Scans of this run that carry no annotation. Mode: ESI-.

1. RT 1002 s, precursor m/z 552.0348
224.0235 1
223.0203 2
142.0204 39
141.0171 100
60.0166 4
59.0133 28

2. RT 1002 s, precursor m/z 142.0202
142.0203 2
60.0167 98
59.0133 100

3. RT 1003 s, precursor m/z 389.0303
143.0212 56
142.0204 22
141.0171 100
61.0176 19
60.0166 9
59.0133 87

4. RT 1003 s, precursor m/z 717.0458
225.0245 2
224.0236 1
223.0201 5
143.0212 20
142.0203 18
141.0171 100
61.0175 2
60.0166 1
59.0133 17

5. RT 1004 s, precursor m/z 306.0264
142.0204 38
141.0171 41
60.0166 34
59.0133 100

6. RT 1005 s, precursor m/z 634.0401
224.0235 2
223.0201 3
142.0203 33
141.0170 100
60.0166 3
59.0133 22

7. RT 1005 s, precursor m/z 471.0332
143.0212 41
142.0204 20
141.0171 100
61.0176 8
60.0167 5
59.0133 52

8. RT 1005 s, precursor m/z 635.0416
225.0246 2
223.0201 3
143.0212 24
142.0204 19
141.0171 100
61.0176 3
60.0166 2
59.0133 23

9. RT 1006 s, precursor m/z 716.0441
224.0235 2
223.0201 5
142.0203 27
141.0171 100
60.0166 2
59.0133 17

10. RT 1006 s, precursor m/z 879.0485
305.0232 3
223.0201 12
141.0171 100

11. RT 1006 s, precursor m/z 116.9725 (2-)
127.0909 1
123.6937 2
122.6749 1
119.2226 2
116.9725 12
112.1064 1
107.5061 2
97.5472 2
97.2397 2
85.6656 2
83.7293 1
82.6605 1
73.0291 12
71.5873 1
69.7886 1
61.3043 1
60.8788 1
59.0133 100

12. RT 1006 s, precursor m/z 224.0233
142.0204 25
141.0171 11
60.0167 47
59.0133 100

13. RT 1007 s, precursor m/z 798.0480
305.0232 1
224.0235 3
223.0201 8
142.0203 24
141.0170 100
60.0166 1
59.0133 13

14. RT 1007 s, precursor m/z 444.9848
198.9755 1
141.0170 13
116.9725 100
59.0133 7

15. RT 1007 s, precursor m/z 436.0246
190.0157 38
145.9656 11
141.0170 73
108.0125 100
64.9698 2
63.9619 8
59.0133 46

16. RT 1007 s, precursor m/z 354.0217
190.0157 13
145.9657 10
141.0170 20
108.0125 100
64.9698 3
63.9619 12
59.0133 30

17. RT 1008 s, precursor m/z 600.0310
223.0200 1
190.0157 38
145.9656 3
141.0170 100
108.0125 34
63.9619 2
59.0133 25

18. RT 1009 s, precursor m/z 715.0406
223.0201 6
141.0170 100
59.0132 14

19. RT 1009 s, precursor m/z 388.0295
142.0203 65
141.0171 100
60.0166 18
59.0133 78

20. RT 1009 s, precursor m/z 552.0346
224.0237 1
223.0201 1
142.0203 39
141.0170 100
60.0166 4
59.0133 28

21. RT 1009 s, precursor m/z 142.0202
142.0189 1
60.0167 97
59.0133 100

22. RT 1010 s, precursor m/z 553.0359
225.0244 1
223.0201 2
143.0212 31
142.0204 20
141.0171 100
61.0175 4
60.0166 2
59.0133 28

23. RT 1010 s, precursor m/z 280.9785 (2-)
141.0172 3
116.9725 100
59.0133 11

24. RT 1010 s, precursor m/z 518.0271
473.2983 1
271.9822 2
190.0157 42
189.9792 2
145.9656 7
141.0171 100
108.0125 76
64.9697 1
63.9619 4
59.0133 38

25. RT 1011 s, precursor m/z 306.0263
142.0204 40
141.0170 44
60.0166 35
59.0133 100

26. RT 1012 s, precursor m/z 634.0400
224.0236 2
223.0201 3
142.0203 34
141.0171 100
60.0166 3
59.0133 23

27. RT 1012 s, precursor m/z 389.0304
143.0212 54
142.0204 20
141.0171 100
61.0176 18
60.0166 9
59.0133 83

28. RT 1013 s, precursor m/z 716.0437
224.0235 3
223.0201 6
142.0203 28
141.0170 100
60.0166 2
59.0133 16

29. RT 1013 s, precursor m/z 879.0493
305.0232 4
223.0201 12
141.0170 100

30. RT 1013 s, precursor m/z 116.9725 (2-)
116.9725 12
99.0087 3
92.0745 2
73.0291 21
71.0499 1
66.8722 1
62.5762 1
61.5342 1
60.0696 1
59.0133 100
57.1358 1

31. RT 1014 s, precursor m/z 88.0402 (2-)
88.0403 100
71.0134 1

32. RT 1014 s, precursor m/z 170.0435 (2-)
88.0403 100
59.0133 5

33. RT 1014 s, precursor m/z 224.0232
142.0204 25
141.0171 13
60.0167 49
59.0133 100

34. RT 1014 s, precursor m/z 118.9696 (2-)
134.2824 2
128.8977 1
124.3800 1
118.9697 11
101.0064 6
97.9302 1
94.9806 16
76.9697 50
71.0134 8
70.8881 1
63.8879 1
60.9746 2
60.5263 1
59.6204 1
59.0928 1
59.0133 100
58.7356 1
51.6293 1

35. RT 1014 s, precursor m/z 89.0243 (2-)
100.5013 1
89.0243 100
75.9286 1
74.2717 1
72.0090 1
71.0134 3
65.1226 1
65.0090 2
59.0133 8
57.9963 1
57.9570 1
53.8861 1
52.9047 1
50.8216 1
50.1486 1

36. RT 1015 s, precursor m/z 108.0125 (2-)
108.0125 8
64.9698 11
63.9620 100

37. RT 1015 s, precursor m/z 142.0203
142.0189 1
60.0167 98
59.0133 100

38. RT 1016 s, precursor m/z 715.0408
223.0201 6
141.0171 100
59.0133 14

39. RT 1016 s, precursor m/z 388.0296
142.0204 65
141.0171 100
60.0166 19
59.0133 79

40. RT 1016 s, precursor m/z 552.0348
224.0236 1
223.0202 2
142.0203 39
141.0171 100
60.0166 4
59.0133 27

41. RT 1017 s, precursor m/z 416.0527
170.0436 83
141.0171 42
88.0403 100
59.0133 31

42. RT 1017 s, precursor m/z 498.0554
170.0436 100
141.0171 67
88.0403 80
59.0133 31

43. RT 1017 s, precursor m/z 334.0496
170.0437 28
141.0171 10
88.0403 100
59.0133 21

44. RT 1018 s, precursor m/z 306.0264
142.0204 40
141.0171 43
60.0167 33
59.0133 100

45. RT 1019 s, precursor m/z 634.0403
224.0235 2
223.0201 3
142.0204 32
141.0171 100
60.0166 3
59.0133 21

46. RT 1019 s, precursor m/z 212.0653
130.0623 18
130.0513 2
112.0517 2
88.0403 100

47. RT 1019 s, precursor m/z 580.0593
252.0468 1
223.0202 1
170.0436 100
141.0171 80
88.0403 44
59.0133 22

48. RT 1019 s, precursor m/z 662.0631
252.0466 3
223.0200 3
170.0437 100
141.0171 94
88.0403 34
59.0133 21

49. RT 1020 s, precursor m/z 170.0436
88.0403 100
59.0133 5

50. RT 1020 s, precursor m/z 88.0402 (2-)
91.6319 1
88.0403 100

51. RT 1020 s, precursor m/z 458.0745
212.0654 32
194.0550 2
170.0437 12
141.0171 44
130.0623 100
112.0517 4
88.0403 53
59.0133 27

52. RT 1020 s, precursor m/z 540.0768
212.0654 55
194.0549 3
170.0436 13
141.0171 95
130.0623 100
112.0517 4
88.0403 45
59.0133 44

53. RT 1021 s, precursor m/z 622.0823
223.0202 1
212.0654 46
194.0549 2
170.0437 7
141.0171 100
130.0623 51
112.0517 2
88.0402 17
59.0133 26

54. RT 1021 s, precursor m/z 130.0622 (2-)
88.0403 100

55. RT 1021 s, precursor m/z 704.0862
223.0201 3
212.0654 40
194.0548 1
170.0437 5
141.0171 100
130.0623 32
112.0517 1
88.0403 11
59.0133 23

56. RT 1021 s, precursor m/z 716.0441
224.0235 3
223.0201 5
142.0203 28
141.0171 100
60.0166 2
59.0133 17

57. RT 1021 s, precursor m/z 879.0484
305.0233 4
223.0201 12
141.0170 100

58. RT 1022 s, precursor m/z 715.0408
223.0201 6
141.0170 100
59.0133 14

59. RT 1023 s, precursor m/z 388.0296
142.0204 63
141.0171 100
60.0166 18
59.0133 74

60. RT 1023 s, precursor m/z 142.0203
142.0202 1
60.0167 99
59.0133 100

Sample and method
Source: Mus musculus
Mass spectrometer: Thermo Exactive Plus Orbitrap
Treatment: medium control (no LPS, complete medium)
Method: HILIC, negative mode
Material: bone marrow-derived macrophages
Time: 9 h
Genotype: wild type
Run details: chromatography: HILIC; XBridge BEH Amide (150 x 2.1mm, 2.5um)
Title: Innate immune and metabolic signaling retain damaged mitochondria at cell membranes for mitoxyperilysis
